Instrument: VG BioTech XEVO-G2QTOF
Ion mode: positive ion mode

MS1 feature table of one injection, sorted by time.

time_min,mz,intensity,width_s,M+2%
9.37,281.252,1.8e2,4,-
9.37,153.126,1.3e2,4,-
9.38,165.984,1.7e2,3,-
9.38,158.964,1.7e2,4,-
9.38,267.172,1.5e2,4,-
9.38,182.965,1.4e2,4,-
9.40,113.016,2.5e2,4,-
9.40,281.245,1.8e2,3,-
9.40,182.962,1.7e2,6,-
9.40,255.237,1.6e2,4,-
9.40,187.981,1.4e2,4,-
9.40,171.149,1.3e2,6,-
9.41,186.980,3.6e2,17,-
9.41,156.991,2.8e2,5,-
9.41,131.533,2.0e2,10,-
9.41,538.324,1.5e2,2,-
9.41,102.128,1.3e2,4,-
9.41,353.266,4.7e2,3,-
9.41,91.503,3.2e2,3,-
9.41,279.234,2.4e2,5,-
9.41,284.912,1.8e2,4,-
9.42,251.141,2.3e2,3,-
9.42,167.997,1.3e2,1,-
9.42,354.269,1.5e2,1,-
9.43,313.275,3.4e2,2,-
9.43,433.242,3.0e2,1,-
9.43,251.136,2.9e2,2,-
9.43,131.531,2.3e2,1,-
9.43,190.955,2.0e2,2,-
9.43,158.960,1.8e2,2,-
9.43,153.129,1.5e2,2,-
9.43,160.098,1.4e2,4,-
9.43,356.159,2.7e2,3,-
9.43,284.907,1.9e2,2,-
9.43,531.219,1.2e2,2,-
9.43,147.931,2.3e2,2,-
9.43,149.929,1.8e2,3,-
9.43,449.102,1.2e2,3,-
9.44,140.997,1.8e2,1,-
9.44,256.916,1.5e2,2,-
9.44,101.071,1.4e2,8,-
9.44,357.154,1.7e2,1,-
9.45,356.152,1.6e2,3,-
9.45,195.990,1.8e2,2,-
9.45,281.250,2.6e2,2,-
9.46,112.519,4.0e2,1,-
9.46,313.270,2.4e2,2,-
9.46,331.291,2.0e2,2,-
9.46,531.211,1.4e2,5,-
9.47,279.232,2.6e2,2,-
9.47,140.996,2.4e2,2,-
9.47,255.235,1.8e2,3,-
9.47,99.512,1.7e2,1,-
9.47,434.244,1.2e2,3,-
9.47,151.035,1.2e2,3,-
9.48,255.228,2.0e2,4,-
9.48,256.913,1.8e2,4,-
9.49,176.090,1.6e2,3,-
9.49,188.956,1.6e2,1,-
9.49,160.094,1.5e2,2,-
9.49,158.960,2.4e2,7,-
9.49,148.059,1.9e2,2,-
9.49,121.064,1.5e2,7,-
9.49,331.283,1.2e2,1,-
9.50,156.989,2.0e2,3,-
9.50,110.020,2.3e2,2,-
9.50,284.915,1.4e2,2,-
9.51,112.520,2.2e2,4,-
9.51,158.004,1.2e2,5,-
9.51,113.016,4.8e2,4,-
9.51,182.960,1.3e2,2,-
9.52,130.049,4.9e2,8,-
9.52,156.993,1.9e2,1,-
9.53,163.041,2.2e2,1,-
9.53,284.912,2.2e2,2,-
9.53,286.905,1.4e2,2,-
9.53,149.931,2.0e2,14,-
9.53,223.990,2.8e2,6,-
9.54,279.233,5.2e2,7,-
9.54,251.134,2.3e2,1,-
9.54,449.112,1.5e2,4,-
9.54,156.990,2.2e2,6,-
9.55,521.246,1.3e2,3,-
9.55,102.033,1.5e2,3,-
9.55,102.129,1.4e2,4,-
9.57,112.518,3.5e2,7,-
9.57,160.098,1.8e2,5,-
9.57,195.992,1.6e2,2,-
9.58,113.016,4.3e2,3,-
9.58,91.502,3.9e2,3,-
9.58,133.060,1.7e2,6,-
9.58,182.963,2.4e2,3,-
9.58,227.202,1.5e2,5,-
9.58,109.100,1.3e2,3,-
9.59,255.228,3.0e2,4,-
9.59,130.053,3.3e2,3,-
9.59,281.247,2.9e2,6,-
9.59,256.918,1.8e2,4,-
9.59,190.954,1.6e2,5,-
9.59,436.264,1.4e2,2,-
9.60,533.226,3.7e2,3,-
9.60,188.958,2.2e2,2,-
9.60,355.407,2.0e2,2,-
9.60,190.959,1.6e2,2,-
9.60,335.198,1.5e2,1,-
9.61,526.318,1.3e2,2,-
9.61,131.533,2.3e2,10,-
9.62,540.333,4.8e2,3,-
9.62,436.256,3.8e2,2,-
9.62,116.072,1.2e2,2,-
9.62,540.322,2.5e2,3,-
9.62,141.982,2.2e2,3,-
9.62,148.061,2.5e2,3,-
9.62,284.915,1.6e2,1,-
9.63,540.341,3.8e2,2,-
9.63,355.416,2.5e2,2,-
9.64,255.231,3.2e2,6,-
9.64,616.461,1.3e2,2,-
9.64,297.240,1.2e2,1,-
9.64,147.076,2.0e2,5,-
9.64,496.337,1.7e2,1,-
9.64,203.182,1.2e2,2,-
9.64,149.927,1.6e2,3,-
9.64,449.108,1.4e2,4,-
9.65,195.996,1.3e2,5,-
9.65,251.138,3.8e2,5,-
9.65,94.045,1.7e2,2,-
9.65,182.964,1.3e2,3,-
9.66,130.049,4.2e2,10,-
9.66,533.234,2.9e2,3,-
9.66,143.956,1.2e2,3,-
9.66,436.264,1.5e2,2,-
9.66,648.218,1.4e2,4,-
9.68,148.060,2.6e2,2,-
9.68,251.142,2.5e2,3,-
9.68,284.910,1.8e2,8,-
9.68,85.076,1.5e2,3,-
9.68,186.979,4.0e2,7,-
9.68,281.244,1.8e2,1,-
9.69,295.230,1.3e2,2,-
9.69,223.986,3.0e2,3,-
9.69,141.984,1.9e2,4,-
9.69,188.956,1.8e2,3,-
9.70,160.096,2.0e2,3,-
9.70,147.930,2.1e2,5,-
9.70,140.992,2.0e2,2,-
9.70,354.416,2.6e2,2,-
9.70,140.999,2.3e2,3,-
9.70,195.994,2.0e2,1,-
9.70,121.063,1.6e2,5,-
9.70,533.224,1.4e2,3,-
9.71,153.127,2.1e2,3,-
9.71,149.927,1.2e2,2,-
9.72,251.138,3.2e2,8,-
9.72,147.073,2.7e2,7,-
9.72,281.242,1.6e2,2,-
9.75,281.249,2.1e2,4,-
9.75,141.988,2.1e2,3,-
9.75,133.060,1.9e2,4,-
9.75,335.280,1.8e2,3,-
9.75,255.229,3.9e2,3,-
9.75,112.518,3.6e2,4,-
9.75,91.505,2.6e2,5,-
9.76,186.982,4.1e2,5,-
9.76,114.016,1.7e2,4,-
9.76,163.039,2.9e2,4,-
9.76,110.021,2.0e2,6,-
9.76,160.981,1.9e2,3,-
9.76,85.078,1.4e2,3,-
9.76,176.091,1.4e2,6,-
9.76,195.990,1.4e2,4,-
9.76,182.967,1.3e2,4,-
9.76,190.956,2.1e2,1,-
9.76,132.529,1.3e2,3,-
9.78,156.991,2.0e2,5,-
9.78,102.129,1.5e2,2,-
9.78,131.532,2.8e2,1,-
9.78,140.995,2.7e2,8,-
9.78,223.992,2.0e2,8,-
9.78,190.959,1.3e2,1,-
9.79,182.958,2.0e2,3,-
9.80,255.234,3.4e2,2,-
9.80,143.959,1.9e2,2,-
9.80,149.931,1.5e2,2,-
9.80,91.503,4.0e2,3,-
9.80,112.517,2.6e2,4,-
9.80,256.914,1.4e2,4,-
9.80,182.962,1.2e2,1,-
9.81,455.297,3.0e2,3,-
9.81,112.520,4.2e2,2,-
9.81,279.236,2.0e2,3,-
9.81,188.958,1.6e2,3,-
9.82,673.220,1.2e2,3,-
9.82,527.190,1.2e2,3,-
9.82,399.249,2.2e2,1,-
9.82,190.959,1.4e2,2,-
9.83,255.230,2.4e2,1,-
9.83,148.062,2.1e2,6,-
9.83,156.992,1.8e2,2,-
9.84,454.288,3.9e2,2,-
